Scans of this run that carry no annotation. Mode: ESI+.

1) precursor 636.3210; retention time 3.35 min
636.3247 | 0.07
602.3368 | 0.07
536.2738 | 0.06
535.7701 | 0.04
535.2768 | 0.08
502.2719 | 0.07
500.2235 | 0.06
445.2521 | 0.05
389.1943 | 0.05
361.1993 | 0.06
340.1601 | 0.09
336.1693 | 0.05
332.1692 | 0.06
323.1350 | 0.05
318.1291 | 0.10
283.1388 | 0.08
266.1133 | 0.09
265.1290 | 0.07
248.1019 | 0.04
247.1186 | 0.04
235.1184 | 0.12
226.1173 | 0.06
213.0875 | 0.07
212.1385 | 0.07
207.1220 | 0.06
204.1045 | 0.11
203.1020 | 1.00
195.1466 | 0.05
185.0910 | 0.15
172.1076 | 0.09
166.0606 | 0.05
155.0812 | 0.16
129.1023 | 0.04
127.0856 | 0.28
110.0712 | 0.10
101.0714 | 0.10

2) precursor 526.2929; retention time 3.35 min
521.7952 | 0.10
465.2610 | 0.08
458.2479 | 0.08
447.2381 | 0.11
357.2436 | 0.12
356.1576 | 0.10
337.1181 | 0.08
302.1324 | 0.10
290.0964 | 0.15
272.0861 | 0.14
245.1680 | 0.10
244.1641 | 1.00
243.1350 | 0.09
226.1536 | 0.16
217.0807 | 0.13
213.1605 | 0.09
199.0713 | 0.14
197.1644 | 0.22
189.0861 | 0.24
187.1054 | 0.14
185.1628 | 0.10
175.1165 | 0.08
175.0672 | 0.12
171.0772 | 0.09
169.0940 | 0.10
157.0609 | 0.16
152.1427 | 0.10
152.0588 | 0.09
147.1127 | 0.16
130.1046 | 0.13
130.0862 | 0.13
129.1019 | 0.50
120.0819 | 0.10
110.0707 | 0.12
102.0523 | 0.09
101.1085 | 0.09

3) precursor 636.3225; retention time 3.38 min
633.3333 | 0.03
613.3140 | 0.03
601.3418 | 0.05
535.2728 | 0.03
502.2765 | 0.10
500.2246 | 0.04
472.2307 | 0.04
445.2546 | 0.05
389.1907 | 0.06
361.1945 | 0.04
349.1971 | 0.05
340.1618 | 0.06
336.1662 | 0.03
323.1333 | 0.04
318.1280 | 0.11
300.1168 | 0.04
283.1383 | 0.06
266.1120 | 0.04
265.1280 | 0.08
251.1501 | 0.05
248.1015 | 0.03
235.1186 | 0.09
226.1178 | 0.06
223.1547 | 0.03
213.0861 | 0.05
212.1390 | 0.04
207.1207 | 0.04
204.1045 | 0.09
203.1018 | 1.00
185.0909 | 0.12
172.1071 | 0.07
155.0809 | 0.22
139.0854 | 0.03
127.0858 | 0.22
110.0706 | 0.07
101.0700 | 0.07

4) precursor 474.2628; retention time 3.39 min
407.1998 | 0.12
381.2083 | 0.20
354.1612 | 0.15
322.9660 | 0.18
312.1619 | 0.12
310.1749 | 0.13
297.1529 | 0.13
293.1454 | 0.13
272.1595 | 0.16
267.1436 | 0.13
267.1166 | 0.14
257.1612 | 0.15
240.1362 | 0.14
227.1723 | 0.13
217.0970 | 0.13
214.1165 | 0.28
213.0864 | 0.15
201.1227 | 0.49
195.0721 | 0.12
191.1139 | 0.12
186.1214 | 0.32
185.1118 | 0.14
174.1341 | 0.15
173.1274 | 1.00
165.0547 | 0.14
158.0947 | 0.13
157.1348 | 0.15
143.0809 | 0.25
136.0790 | 0.24
130.1049 | 0.11
129.1015 | 0.99
129.0794 | 0.11
128.1073 | 0.23
120.0799 | 0.26
115.0868 | 0.14
110.0716 | 0.32

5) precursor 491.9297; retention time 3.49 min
414.2324 | 0.37
401.1288 | 0.15
396.2229 | 0.28
371.1709 | 0.15
361.1694 | 0.18
357.2485 | 0.24
329.1492 | 0.16
302.1339 | 0.31
301.1505 | 0.23
299.2050 | 0.23
290.0966 | 0.54
284.1370 | 0.17
283.1386 | 0.20
270.1312 | 0.15
265.1363 | 0.14
264.0949 | 0.17
245.1680 | 0.25
244.1638 | 1.00
234.1216 | 0.15
226.1531 | 0.39
207.1090 | 0.17
203.0639 | 0.17
189.0884 | 0.31
187.1039 | 0.42
186.1231 | 0.25
185.0918 | 0.25
183.1492 | 0.25
181.0574 | 0.14
175.0727 | 0.27
173.0548 | 0.18
147.1142 | 0.34
145.0609 | 0.15
136.0745 | 0.21
130.1022 | 0.15
129.1025 | 0.86
120.0786 | 0.33

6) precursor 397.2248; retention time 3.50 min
390.7312 | 0.16
376.9923 | 0.22
370.2550 | 0.23
340.9749 | 0.16
332.6720 | 0.16
285.0173 | 0.28
283.1490 | 0.17
277.1183 | 0.28
269.1281 | 0.19
262.1186 | 0.16
249.1213 | 0.34
242.1825 | 0.17
240.1456 | 0.24
209.0954 | 0.17
199.1063 | 0.18
197.1683 | 0.28
197.1057 | 0.20
188.1112 | 0.15
184.2004 | 0.22
183.1508 | 0.25
173.1250 | 0.18
167.1126 | 0.19
157.1170 | 0.17
156.0083 | 0.26
155.0889 | 0.16
137.0764 | 0.15
136.0779 | 0.23
129.1019 | 0.60
121.0844 | 0.26
120.0808 | 1.00
115.9584 | 0.17
115.0865 | 0.18
110.0696 | 0.26
106.0516 | 0.15
104.0573 | 0.31
103.0525 | 0.16

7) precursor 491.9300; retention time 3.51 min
415.2437 | 0.17
414.2374 | 0.23
400.2182 | 0.08
396.2263 | 0.16
370.1716 | 0.15
367.1988 | 0.08
357.2462 | 0.19
322.9702 | 0.09
301.1506 | 0.18
290.0979 | 0.35
283.1392 | 0.20
281.1921 | 0.09
272.0899 | 0.14
268.0921 | 0.09
245.1668 | 0.13
244.1647 | 1.00
226.1549 | 0.21
217.0816 | 0.13
203.0656 | 0.19
199.1040 | 0.08
189.0848 | 0.16
187.1064 | 0.12
186.1222 | 0.23
183.1489 | 0.09
175.0694 | 0.10
173.0564 | 0.21
171.1112 | 0.18
169.0962 | 0.08
157.0602 | 0.18
152.0588 | 0.10
147.1119 | 0.33
136.0764 | 0.12
130.0499 | 0.08
129.1019 | 0.68
120.0816 | 0.14
102.0560 | 0.23

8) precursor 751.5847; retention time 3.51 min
626.2832 | 0.05
612.2659 | 0.07
579.2925 | 0.06
561.2635 | 0.06
540.2597 | 0.05
510.6897 | 0.05
448.2539 | 0.09
440.1800 | 0.09
412.1935 | 0.10
383.2230 | 0.06
344.1452 | 0.05
301.1872 | 0.13
285.0223 | 0.08
268.1263 | 0.05
267.1100 | 0.05
252.1113 | 0.07
244.1646 | 0.14
235.1196 | 0.06
226.1552 | 0.06
215.1392 | 0.22
209.1038 | 0.05
188.1476 | 0.14
187.1429 | 1.00
173.0969 | 0.06
171.0792 | 0.09
167.0789 | 0.06
161.0893 | 0.06
155.0816 | 0.05
150.0631 | 0.05
148.1125 | 0.05
147.1123 | 0.05
143.0836 | 0.05
129.1013 | 0.18
120.0785 | 0.07
111.0529 | 0.05
110.0714 | 0.15

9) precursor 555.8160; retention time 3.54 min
486.2625 | 0.30
434.2080 | 0.28
433.2136 | 0.41
370.2086 | 0.82
367.2497 | 0.21
358.2134 | 0.34
350.2215 | 0.23
338.2460 | 0.22
309.6866 | 0.25
299.1325 | 0.29
281.1239 | 0.23
254.1122 | 0.24
242.1150 | 0.28
235.1151 | 0.34
231.1276 | 0.34
226.1177 | 0.26
224.1022 | 0.29
216.0998 | 0.36
211.1464 | 0.26
203.1015 | 0.65
185.0914 | 0.29
183.1486 | 0.30
181.1343 | 0.26
172.1064 | 0.46
168.0656 | 0.21
155.0817 | 0.32
148.0575 | 0.29
145.0580 | 0.26
140.0712 | 0.27
129.1016 | 0.68
127.0859 | 1.00
126.0531 | 0.22
115.1049 | 0.22
115.0865 | 0.32
112.0870 | 0.22
110.0698 | 0.26

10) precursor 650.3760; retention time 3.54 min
577.6396 | 0.22
561.3926 | 0.20
550.3137 | 0.20
533.6774 | 0.20
470.2171 | 0.20
415.2131 | 0.24
412.9035 | 0.21
378.9975 | 0.22
371.1212 | 0.20
360.9845 | 0.28
346.6697 | 0.20
333.6625 | 0.20
290.0937 | 0.32
272.0894 | 0.20
270.1818 | 0.21
265.1104 | 0.39
245.1673 | 0.23
244.1651 | 1.00
240.1342 | 0.26
226.1541 | 0.31
226.1185 | 0.25
222.1224 | 0.20
213.0849 | 0.31
209.0988 | 0.23
202.0803 | 0.23
199.1423 | 0.33
195.0804 | 0.25
171.1115 | 0.55
157.0639 | 0.32
147.1141 | 0.66
143.1185 | 0.30
130.0592 | 0.21
129.1033 | 0.66
110.0712 | 0.24
106.0516 | 0.19
77.0544 | 0.21

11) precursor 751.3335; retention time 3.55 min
749.3420 | 0.20
748.3785 | 0.20
626.9760 | 0.18
581.2858 | 0.20
469.3297 | 0.17
465.1902 | 0.16
445.2075 | 0.18
440.1949 | 0.19
358.9967 | 0.26
341.1843 | 0.19
339.1569 | 0.20
316.1834 | 0.25
302.1929 | 0.16
285.0167 | 0.40
282.1154 | 0.18
256.0841 | 0.17
244.1659 | 0.30
241.1293 | 0.19
240.1328 | 0.18
233.1299 | 0.17
226.1167 | 0.19
215.1365 | 0.44
212.1031 | 0.20
188.1481 | 0.47
187.1431 | 1.00
173.0949 | 0.17
171.0779 | 0.24
167.0906 | 0.21
156.0094 | 0.39
147.1144 | 0.18
141.1257 | 0.16
136.0744 | 0.36
129.1013 | 0.51
127.0832 | 0.22
110.0713 | 0.47
102.0576 | 0.28

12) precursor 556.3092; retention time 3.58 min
441.2513 | 0.22
434.2196 | 0.26
398.2662 | 0.27
398.2146 | 0.24
339.2171 | 0.25
325.2253 | 0.22
318.1251 | 0.28
244.1308 | 0.22
244.0978 | 0.22
241.1370 | 0.29
241.0797 | 0.25
240.1325 | 0.32
231.1245 | 0.46
231.0969 | 0.75
226.1148 | 0.38
217.0821 | 0.22
216.0998 | 0.62
204.1087 | 0.32
203.1026 | 1.00
197.1269 | 0.21
195.0739 | 0.24
187.0726 | 0.30
185.0942 | 0.32
181.1332 | 0.26
172.0636 | 0.23
171.0766 | 0.38
170.0531 | 0.23
155.0801 | 0.35
147.0751 | 0.68
140.0752 | 0.37
136.0758 | 0.33
130.0492 | 0.66
129.1026 | 0.87
127.0847 | 0.32
110.0722 | 0.58
102.0577 | 0.24

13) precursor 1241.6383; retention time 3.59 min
1241.6350 | 1.00
1237.1477 | 0.07
1236.8748 | 0.06
1215.1348 | 0.09
1101.5582 | 0.05
1067.0437 | 0.06
1032.1926 | 0.08
1025.8718 | 0.08
1005.4365 | 0.07
993.7205 | 0.06
831.4069 | 0.07
748.3672 | 0.06
587.2652 | 0.06
585.2498 | 0.07
491.2077 | 0.13
470.2276 | 0.07
417.1672 | 0.08
415.1659 | 0.07
373.1727 | 0.13
369.1373 | 0.07
355.1632 | 0.12
344.1237 | 0.10
337.1475 | 0.06
331.1630 | 0.08
313.1877 | 0.08
308.1641 | 0.06
285.0193 | 0.06
258.1091 | 0.11
244.1299 | 0.21
227.1234 | 0.08
226.1190 | 0.33
213.0899 | 0.06
211.1459 | 0.05
187.0742 | 0.06
130.1060 | 0.07
129.1024 | 0.99

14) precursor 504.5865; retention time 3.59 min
434.1975 | 0.15
424.2180 | 0.18
407.2034 | 0.17
383.1826 | 0.14
376.1151 | 0.17
355.1696 | 0.18
310.1804 | 0.18
301.1908 | 0.14
298.1154 | 0.19
261.0925 | 0.24
255.1205 | 0.17
247.0728 | 0.23
240.1333 | 0.16
235.1230 | 0.19
230.1551 | 0.17
227.1346 | 0.18
213.0490 | 0.14
212.1360 | 0.18
205.0963 | 0.17
197.1272 | 0.17
192.0880 | 0.15
171.0737 | 0.15
169.1316 | 0.19
153.0688 | 0.22
152.0590 | 0.18
147.1150 | 0.18
146.0606 | 0.16
143.1217 | 0.16
141.1020 | 0.18
137.0893 | 0.16
136.0753 | 0.29
129.1026 | 1.00
124.0443 | 0.15
120.0796 | 0.28
110.0712 | 0.18
102.0550 | 0.26

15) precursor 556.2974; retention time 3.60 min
429.2226 | 0.16
426.2196 | 0.16
355.2063 | 0.17
327.1712 | 0.18
318.1342 | 0.17
285.0173 | 0.19
259.1463 | 0.17
247.0752 | 0.20
244.1284 | 0.39
240.1327 | 0.29
231.1173 | 0.27
231.1045 | 0.17
230.1172 | 0.21
228.1303 | 0.16
226.1196 | 0.17
216.1376 | 0.17
215.1440 | 0.21
214.0949 | 0.17
213.0894 | 0.29
208.1064 | 0.15
199.1068 | 0.31
184.1089 | 0.26
183.1456 | 0.34
180.1101 | 0.16
171.0745 | 0.26
167.0817 | 0.22
142.0882 | 0.19
141.1028 | 0.15
139.0818 | 0.29
136.0742 | 0.16
130.0513 | 0.27
129.1034 | 1.00
106.0501 | 0.22
105.0647 | 0.22
104.0526 | 0.16
102.0548 | 0.21

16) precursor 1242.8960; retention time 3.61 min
1242.8903 | 0.09
1241.3845 | 0.71
1241.1340 | 0.56
1237.9170 | 0.07
1237.6245 | 0.09
1237.1453 | 0.09
1139.9622 | 0.07
1101.5880 | 0.08
1005.4354 | 0.10
993.5045 | 0.11
916.3726 | 0.06
830.9026 | 0.09
785.4045 | 0.07
748.3439 | 0.07
620.3054 | 0.06
619.2996 | 0.12
585.2496 | 0.15
545.2176 | 0.07
544.2075 | 0.08
491.2106 | 0.15
415.1668 | 0.10
373.1732 | 0.17
355.1594 | 0.25
344.1290 | 0.12
337.1495 | 0.07
325.1949 | 0.07
313.1889 | 0.11
244.1291 | 0.46
240.1358 | 0.12
227.1234 | 0.10
227.0682 | 0.14
226.1188 | 0.51
217.0835 | 0.06
200.1037 | 0.06
130.1078 | 0.08
129.1031 | 1.00

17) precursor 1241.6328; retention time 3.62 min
1241.6364 | 0.80
1237.6495 | 0.07
1237.1223 | 0.07
1215.6189 | 0.05
1150.6062 | 0.06
1102.9413 | 0.06
1102.5857 | 0.06
1101.8972 | 0.07
1064.5383 | 0.06
1005.4578 | 0.05
916.3753 | 0.05
774.8600 | 0.07
718.3782 | 0.07
716.2896 | 0.06
620.3076 | 0.05
619.3088 | 0.06
585.2496 | 0.12
544.2058 | 0.13
514.2552 | 0.06
491.2045 | 0.12
427.2097 | 0.06
415.1605 | 0.07
373.1698 | 0.17
356.1602 | 0.06
355.1613 | 0.14
325.1823 | 0.06
268.1290 | 0.06
244.1291 | 0.35
240.1333 | 0.09
226.1185 | 0.37
217.0770 | 0.07
200.1023 | 0.06
159.0948 | 0.06
130.1031 | 0.09
129.1021 | 1.00
102.0533 | 0.06

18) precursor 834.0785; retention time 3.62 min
831.3967 | 0.07
787.3414 | 0.10
775.8435 | 0.05
585.2484 | 0.07
543.2744 | 0.05
415.1625 | 0.05
391.1947 | 0.09
386.2031 | 0.06
373.1700 | 0.08
355.1618 | 0.06
344.1253 | 0.16
337.1477 | 0.09
325.1851 | 0.06
258.1441 | 0.06
257.1969 | 0.06
245.1317 | 0.05
244.1285 | 0.26
240.1333 | 0.15
231.0991 | 0.06
230.1135 | 0.07
227.1175 | 0.05
226.1181 | 0.32
217.0807 | 0.06
216.1348 | 0.06
215.1386 | 0.06
213.0874 | 0.15
211.1452 | 0.06
209.0919 | 0.05
201.0860 | 0.06
185.0935 | 0.05
183.1487 | 0.10
139.0849 | 0.06
130.1049 | 0.20
129.1020 | 1.00
120.0811 | 0.05
102.0554 | 0.06

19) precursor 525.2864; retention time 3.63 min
525.2878 | 1.00
514.0149 | 0.03
486.7423 | 0.03
398.6880 | 0.03
381.8783 | 0.03
368.8845 | 0.05
359.2094 | 0.03
340.6852 | 0.04
300.2008 | 0.04
287.1348 | 0.04
285.9414 | 0.04
277.1497 | 0.04
267.1123 | 0.04
248.1683 | 0.04
248.1151 | 0.03
247.1066 | 0.03
237.1275 | 0.04
235.0848 | 0.04
225.0949 | 0.04
213.1030 | 0.03
210.1448 | 0.05
209.0951 | 0.04
207.1148 | 0.05
195.1125 | 0.04
193.1087 | 0.03
181.0600 | 0.03
169.0963 | 0.03
166.0607 | 0.04
156.0743 | 0.05
155.0885 | 0.03
152.0539 | 0.04
151.0876 | 0.04
143.1139 | 0.04
136.0744 | 0.07
129.1020 | 0.06
110.0712 | 0.07

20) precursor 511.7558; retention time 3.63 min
488.2782 | 0.27
456.2504 | 0.14
454.2116 | 0.13
417.2453 | 0.18
365.1880 | 0.17
338.1656 | 0.12
304.1591 | 0.16
304.1203 | 0.15
275.1074 | 0.14
269.1254 | 0.37
254.1607 | 0.22
252.0900 | 0.13
251.1130 | 0.13
248.1136 | 0.13
243.1302 | 0.13
240.1426 | 0.16
237.1338 | 0.24
230.1477 | 0.12
226.1158 | 0.15
214.1199 | 0.15
201.0884 | 0.24
198.1235 | 0.14
186.1232 | 0.22
175.1170 | 0.32
170.0592 | 0.29
159.0910 | 0.78
155.0829 | 0.15
147.1116 | 0.14
141.0974 | 0.13
137.0806 | 0.28
136.0755 | 1.00
130.0832 | 0.14
129.1020 | 0.19
129.0669 | 0.14
112.0881 | 0.14
110.0699 | 0.49

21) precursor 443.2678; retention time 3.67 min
432.2484 | 0.31
414.2303 | 0.20
382.2065 | 0.26
361.2044 | 0.15
354.2114 | 0.12
327.2000 | 0.17
313.2232 | 0.12
311.1693 | 0.32
299.2073 | 0.29
294.1452 | 0.18
293.1596 | 0.21
286.1382 | 0.12
266.1515 | 0.20
262.1394 | 0.58
254.1504 | 0.12
244.1263 | 0.17
242.1857 | 0.24
228.1331 | 0.49
225.1597 | 0.11
212.1011 | 0.57
201.1222 | 0.28
195.0802 | 0.11
186.1669 | 0.12
185.0928 | 0.43
184.1077 | 0.17
173.1276 | 0.46
171.1116 | 0.46
167.0812 | 0.19
157.0973 | 0.23
147.1143 | 0.22
143.1168 | 0.73
140.0702 | 0.67
130.1033 | 0.11
130.0868 | 0.40
129.1020 | 1.00
128.1050 | 0.11

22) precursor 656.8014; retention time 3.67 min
656.8082 | 0.27
648.7925 | 0.22
648.2901 | 0.42
647.7969 | 0.32
625.7937 | 0.24
625.3043 | 0.51
624.8047 | 0.57
616.2896 | 0.26
523.2645 | 0.27
522.2652 | 0.87
505.2388 | 0.23
465.2105 | 0.25
375.1975 | 0.46
365.1241 | 0.26
358.1705 | 0.33
338.1326 | 0.27
319.1382 | 0.61
287.1298 | 0.21
283.1439 | 0.40
258.1462 | 0.22
254.0610 | 0.22
245.0746 | 0.20
226.1177 | 0.50
226.0600 | 0.28
219.1088 | 0.21
209.0911 | 0.85
208.0693 | 0.94
205.0931 | 0.23
201.0859 | 0.25
175.1186 | 1.00
158.0934 | 0.24
157.0428 | 0.36
136.0745 | 0.43
129.1021 | 0.78
120.0806 | 0.31
111.0551 | 0.91

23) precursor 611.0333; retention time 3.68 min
600.3057 | 0.25
547.2275 | 0.25
525.3510 | 0.21
494.8208 | 0.29
464.2559 | 0.22
438.9341 | 0.24
424.9010 | 0.22
412.2153 | 0.28
398.2066 | 0.30
395.2229 | 0.25
378.1844 | 0.22
371.7034 | 0.21
341.1460 | 0.34
325.1850 | 0.30
279.1293 | 0.38
268.1407 | 0.28
240.1340 | 0.23
235.1385 | 0.22
227.1181 | 0.45
226.1174 | 1.00
217.0764 | 0.23
200.1358 | 0.45
199.1064 | 0.29
198.1253 | 0.44
171.1113 | 0.44
169.0969 | 0.26
157.0929 | 0.23
136.0731 | 0.40
132.1025 | 0.23
130.0679 | 0.22
129.1024 | 0.84
120.0828 | 0.25
115.0851 | 0.28
115.0516 | 0.35
110.0715 | 0.34
103.0537 | 0.25

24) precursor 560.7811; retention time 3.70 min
557.2460 | 0.16
508.2623 | 0.20
431.2345 | 0.17
380.7796 | 0.16
379.3845 | 0.17
376.1083 | 0.28
357.1702 | 0.19
284.1162 | 0.16
283.1754 | 0.20
274.1218 | 0.23
270.7523 | 0.20
270.1765 | 0.16
261.0907 | 0.19
256.1985 | 0.16
247.0863 | 0.23
245.0757 | 0.21
240.1289 | 0.20
233.1007 | 0.30
230.1501 | 0.33
226.1488 | 0.21
225.0990 | 0.17
219.0784 | 0.22
201.1212 | 0.43
173.1270 | 0.21
161.1292 | 0.26
159.1086 | 0.21
155.0791 | 0.26
152.0576 | 0.20
147.0789 | 0.21
136.0719 | 0.29
130.0478 | 0.23
129.1010 | 1.00
129.0636 | 0.22
114.0538 | 0.24
110.0710 | 0.16
102.0540 | 0.30

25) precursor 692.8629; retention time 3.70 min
692.8651 | 0.14
608.3068 | 0.14
607.8126 | 0.10
602.0295 | 0.15
506.7662 | 0.11
502.2728 | 0.25
482.2617 | 0.11
458.7472 | 0.12
449.7458 | 0.13
449.2527 | 0.15
436.2128 | 0.13
415.2347 | 0.10
413.7364 | 0.12
396.2216 | 0.13
389.1794 | 0.10
371.1655 | 0.10
364.6985 | 0.11
351.2145 | 0.12
318.1308 | 0.17
285.1896 | 0.10
283.1398 | 0.12
266.1096 | 0.13
235.1165 | 0.17
226.1156 | 0.33
212.1371 | 0.18
204.1075 | 0.23
203.1025 | 1.00
198.1244 | 0.13
186.0883 | 0.11
185.0926 | 0.16
172.1052 | 0.17
172.0645 | 0.12
166.0636 | 0.11
155.0835 | 0.11
127.0855 | 0.12
110.0731 | 0.14

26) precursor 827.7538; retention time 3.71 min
625.2946 | 0.08
585.2437 | 0.09
544.2030 | 0.08
496.2477 | 0.07
424.2226 | 0.08
386.1914 | 0.07
371.1906 | 0.06
370.2836 | 0.06
344.1257 | 0.06
313.1873 | 0.10
290.1096 | 0.06
258.1062 | 0.06
244.1276 | 0.19
241.0842 | 0.06
240.1355 | 0.12
230.1130 | 0.06
226.1167 | 0.23
217.0826 | 0.13
216.1371 | 0.09
213.0871 | 0.13
212.1035 | 0.06
211.1438 | 0.08
209.0892 | 0.06
203.0858 | 0.06
198.1234 | 0.07
195.0758 | 0.06
187.1415 | 0.08
187.0712 | 0.12
185.0921 | 0.10
184.1051 | 0.07
183.1495 | 0.07
130.1058 | 0.07
130.0540 | 0.06
129.1020 | 1.00
106.0499 | 0.06
102.0555 | 0.09

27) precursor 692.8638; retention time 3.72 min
692.8659 | 0.05
672.3865 | 0.04
607.8109 | 0.07
601.3511 | 0.04
592.3107 | 0.04
535.2808 | 0.05
506.7617 | 0.06
502.2783 | 0.05
454.2490 | 0.04
453.2438 | 0.05
445.2534 | 0.04
436.2198 | 0.04
414.2365 | 0.04
413.7258 | 0.05
396.2212 | 0.05
389.1903 | 0.04
364.1940 | 0.07
340.1604 | 0.04
318.1259 | 0.07
285.1910 | 0.05
283.1398 | 0.06
268.1631 | 0.04
235.1225 | 0.09
226.1168 | 0.11
214.0889 | 0.04
213.0860 | 0.06
205.1069 | 0.04
204.1040 | 0.10
203.1022 | 1.00
185.0917 | 0.06
172.1073 | 0.06
155.0822 | 0.12
129.1024 | 0.07
127.0866 | 0.06
115.0862 | 0.11
110.0709 | 0.08

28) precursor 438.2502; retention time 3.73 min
370.2113 | 0.21
327.2000 | 0.19
314.1811 | 0.17
310.1748 | 0.25
301.1440 | 0.21
293.1494 | 0.23
285.1619 | 0.18
282.1420 | 0.17
266.1615 | 0.61
257.1254 | 0.30
248.1488 | 0.34
244.1684 | 0.17
235.0807 | 0.23
233.1663 | 0.17
228.1303 | 0.30
213.0843 | 0.21
209.1041 | 0.27
201.1187 | 0.18
199.1429 | 0.17
186.0867 | 0.41
185.1019 | 0.18
183.1495 | 0.17
183.1100 | 0.22
181.1049 | 0.26
171.1480 | 1.00
171.1138 | 0.33
159.0922 | 0.25
157.0993 | 0.34
147.1103 | 0.16
141.1029 | 0.20
136.0785 | 0.32
130.1091 | 0.16
130.0688 | 0.20
129.1024 | 0.58
120.0794 | 0.20
110.0700 | 0.95

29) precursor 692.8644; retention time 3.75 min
692.8640 | 0.04
633.3328 | 0.06
608.3104 | 0.06
607.8098 | 0.06
601.3427 | 0.04
591.8196 | 0.04
507.2616 | 0.04
506.7614 | 0.09
502.2755 | 0.06
453.2414 | 0.04
449.2492 | 0.04
445.2544 | 0.05
436.2140 | 0.05
425.2486 | 0.05
392.7066 | 0.04
389.1908 | 0.05
368.2255 | 0.06
364.1979 | 0.06
361.1974 | 0.04
340.1593 | 0.04
318.1269 | 0.14
300.1186 | 0.04
285.1898 | 0.06
283.1381 | 0.14
235.1177 | 0.05
226.1170 | 0.11
213.0849 | 0.06
212.1384 | 0.05
204.1058 | 0.11
203.1023 | 1.00
185.0904 | 0.08
172.1076 | 0.05
155.0815 | 0.08
127.0871 | 0.06
115.0866 | 0.06
110.0714 | 0.11

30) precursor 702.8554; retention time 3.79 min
570.2563 | 0.08
569.2554 | 0.23
530.1909 | 0.10
401.1472 | 0.07
357.1776 | 0.05
344.1271 | 0.08
341.1823 | 0.06
327.1990 | 0.06
315.1656 | 0.05
297.1559 | 0.05
244.1284 | 0.22
240.1328 | 0.10
235.1076 | 0.05
231.0954 | 0.05
230.1497 | 0.11
230.1134 | 0.05
226.1172 | 0.27
215.1389 | 0.07
213.0865 | 0.19
209.0910 | 0.10
207.1119 | 0.19
199.1069 | 0.06
197.1278 | 0.05
187.1427 | 0.08
187.0706 | 0.11
185.1273 | 0.09
185.0922 | 0.07
171.1128 | 0.06
167.1161 | 0.05
159.0761 | 0.09
130.1041 | 0.08
129.1020 | 1.00
120.0806 | 0.22
114.0545 | 0.05
104.0528 | 0.08
102.0548 | 0.08

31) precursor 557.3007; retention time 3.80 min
518.2646 | 0.16
517.2620 | 0.36
516.2579 | 1.00
499.2335 | 0.17
444.2750 | 0.18
419.2592 | 0.24
345.1404 | 0.15
328.1104 | 0.13
327.1290 | 0.15
311.1706 | 0.17
308.1870 | 0.20
288.1492 | 0.30
284.1583 | 0.16
271.1221 | 0.13
266.1490 | 0.26
255.1496 | 0.13
254.1469 | 0.24
243.1277 | 0.23
234.1426 | 0.32
226.1539 | 0.22
216.1323 | 0.20
213.0853 | 0.15
211.1098 | 0.15
197.1296 | 0.15
186.1231 | 0.51
185.0928 | 0.31
183.1133 | 0.26
173.1272 | 0.13
169.1339 | 0.45
157.1070 | 0.21
155.0803 | 0.56
153.1032 | 0.21
145.0968 | 0.15
136.0754 | 0.18
129.1012 | 0.79
127.0854 | 0.16

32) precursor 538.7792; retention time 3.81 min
502.2620 | 0.17
475.3167 | 0.17
459.2542 | 0.17
456.2047 | 0.24
330.1678 | 0.17
251.1187 | 0.19
250.1162 | 0.25
244.1289 | 0.24
243.1357 | 0.32
239.1132 | 0.17
227.1664 | 0.20
227.1090 | 0.17
226.1191 | 0.22
221.1006 | 0.17
216.1342 | 0.17
214.0921 | 0.17
213.0849 | 0.24
209.0895 | 0.17
203.0847 | 0.21
201.1203 | 0.19
197.0911 | 0.18
185.0926 | 0.28
173.1290 | 0.22
173.0882 | 0.17
165.1015 | 0.19
159.0886 | 0.17
155.0854 | 0.20
152.0561 | 0.20
148.0618 | 0.19
146.0578 | 0.21
136.0749 | 0.38
130.0476 | 0.31
129.1021 | 1.00
127.0857 | 0.25
120.0887 | 0.20
110.0698 | 0.28

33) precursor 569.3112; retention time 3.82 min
569.3123 | 1.00
479.2197 | 0.03
478.2368 | 0.03
367.2332 | 0.03
365.1904 | 0.04
337.7307 | 0.03
336.1216 | 0.03
308.1689 | 0.03
294.1574 | 0.05
284.1646 | 0.03
281.1268 | 0.03
277.1449 | 0.03
267.1014 | 0.03
261.1154 | 0.03
260.1431 | 0.04
256.0977 | 0.04
252.1327 | 0.05
244.1638 | 0.05
241.1332 | 0.04
229.1180 | 0.04
216.1374 | 0.03
214.0995 | 0.03
209.0934 | 0.03
207.1126 | 0.06
199.1049 | 0.04
185.0923 | 0.03
173.1318 | 0.04
169.1333 | 0.04
166.0709 | 0.03
155.0795 | 0.06
147.1160 | 0.03
136.0742 | 0.06
129.1012 | 0.14
120.0790 | 0.06
110.0702 | 0.12
101.0716 | 0.03

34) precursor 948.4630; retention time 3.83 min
948.4567 | 0.04
814.3771 | 0.04
700.3333 | 0.07
520.1893 | 0.05
502.1747 | 0.04
486.2182 | 0.11
458.2197 | 0.04
388.1531 | 0.15
387.1495 | 0.66
373.1349 | 0.06
372.1873 | 0.05
369.1370 | 0.04
318.1190 | 0.07
317.1158 | 0.14
316.1122 | 1.00
304.1123 | 0.04
301.1499 | 0.17
289.1186 | 0.04
288.1172 | 0.17
258.1082 | 0.07
246.0831 | 0.06
245.0759 | 0.23
240.1323 | 0.04
228.0693 | 0.04
227.0656 | 0.33
217.0823 | 0.05
215.1013 | 0.05
199.0716 | 0.06
189.0857 | 0.07
187.0706 | 0.09
171.1139 | 0.05
169.0958 | 0.04
143.1170 | 0.04
143.0808 | 0.04
133.0599 | 0.10
129.1020 | 0.06

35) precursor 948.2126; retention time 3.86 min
944.4531 | 0.06
943.4172 | 0.06
814.3869 | 0.05
771.3091 | 0.05
700.3503 | 0.08
486.2215 | 0.09
388.1510 | 0.09
387.1487 | 0.51
373.1334 | 0.05
369.1411 | 0.06
341.1440 | 0.06
318.1164 | 0.05
317.1172 | 0.16
316.1133 | 1.00
301.1501 | 0.15
298.1040 | 0.08
288.1177 | 0.21
286.1033 | 0.06
284.1327 | 0.05
270.1080 | 0.06
259.0950 | 0.05
258.1068 | 0.18
246.0798 | 0.06
245.0761 | 0.35
227.0651 | 0.34
217.0831 | 0.09
215.1001 | 0.06
189.0858 | 0.06
187.0713 | 0.12
186.0778 | 0.06
169.0972 | 0.08
159.0838 | 0.06
143.0806 | 0.07
136.0804 | 0.07
133.0594 | 0.10
129.1006 | 0.12

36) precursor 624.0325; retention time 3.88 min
622.0291 | 1.00
558.0154 | 0.04
540.0045 | 0.13
477.9885 | 0.05
393.9700 | 0.04

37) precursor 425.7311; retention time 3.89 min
413.2130 | 0.13
332.2094 | 0.15
326.1636 | 0.13
305.1606 | 0.11
298.1830 | 0.12
283.1714 | 0.19
276.1223 | 0.12
275.1217 | 0.37
271.0658 | 0.10
258.1002 | 0.28
230.1060 | 0.12
229.1514 | 0.28
228.1337 | 0.16
227.0993 | 0.26
226.1535 | 0.19
219.1100 | 0.20
214.1031 | 0.11
212.1020 | 0.19
205.0978 | 0.14
202.1099 | 0.18
191.1149 | 0.17
190.1001 | 0.16
183.1495 | 0.12
175.1178 | 0.22
169.0991 | 0.19
159.0924 | 0.14
158.0955 | 0.23
157.0974 | 0.25
155.0819 | 0.74
141.1007 | 0.26
135.0296 | 0.17
127.0865 | 0.20
123.0582 | 0.13
121.0873 | 0.12
120.0811 | 1.00
110.0716 | 0.44

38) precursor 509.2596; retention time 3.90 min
414.6585 | 0.19
412.2120 | 0.19
397.7210 | 0.18
391.1734 | 0.23
324.1900 | 0.35
282.1092 | 0.21
269.1600 | 0.19
251.1083 | 0.20
247.0704 | 0.21
244.1625 | 0.21
227.1053 | 0.20
226.1548 | 0.35
226.1203 | 0.21
218.9491 | 0.18
214.2654 | 0.18
213.0853 | 0.33
209.0877 | 0.22
205.0953 | 0.20
203.1018 | 0.20
201.1218 | 0.33
187.1066 | 0.42
186.1236 | 0.26
183.1091 | 0.28
173.1272 | 0.61
171.0759 | 0.23
169.1307 | 0.24
159.0861 | 0.21
157.1047 | 0.23
155.0815 | 0.29
147.1103 | 0.27
142.0908 | 0.19
136.0628 | 0.37
129.1024 | 1.00
127.0826 | 0.18
120.0806 | 0.38
110.0682 | 0.40

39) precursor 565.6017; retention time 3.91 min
544.2028 | 0.06
537.3058 | 0.09
415.1688 | 0.08
410.2087 | 0.06
409.2059 | 0.20
391.1954 | 0.07
373.1684 | 0.08
344.1264 | 0.15
332.1226 | 0.07
262.1370 | 0.25
258.1526 | 0.07
247.0742 | 0.08
244.1294 | 0.20
243.1344 | 0.07
241.1373 | 0.09
240.1339 | 0.23
227.1151 | 0.08
226.1187 | 0.31
222.1266 | 0.05
219.0770 | 0.06
215.1361 | 0.17
213.0859 | 0.44
209.0908 | 0.17
201.0866 | 0.13
199.1077 | 0.08
185.0916 | 0.13
173.1290 | 0.06
173.0923 | 0.06
169.0931 | 0.06
147.1131 | 0.10
130.1062 | 0.07
130.0852 | 0.11
129.1020 | 1.00
120.0796 | 0.11
104.0522 | 0.10
102.0525 | 0.08

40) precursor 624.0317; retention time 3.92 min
622.0292 | 1.00
558.0157 | 0.04
540.0051 | 0.12
477.9883 | 0.05
475.9919 | 0.03

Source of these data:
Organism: Homo sapiens
Mass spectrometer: maXis
Method: aqueous extract, maXis
Material: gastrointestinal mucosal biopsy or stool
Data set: Human dataset
MassIVE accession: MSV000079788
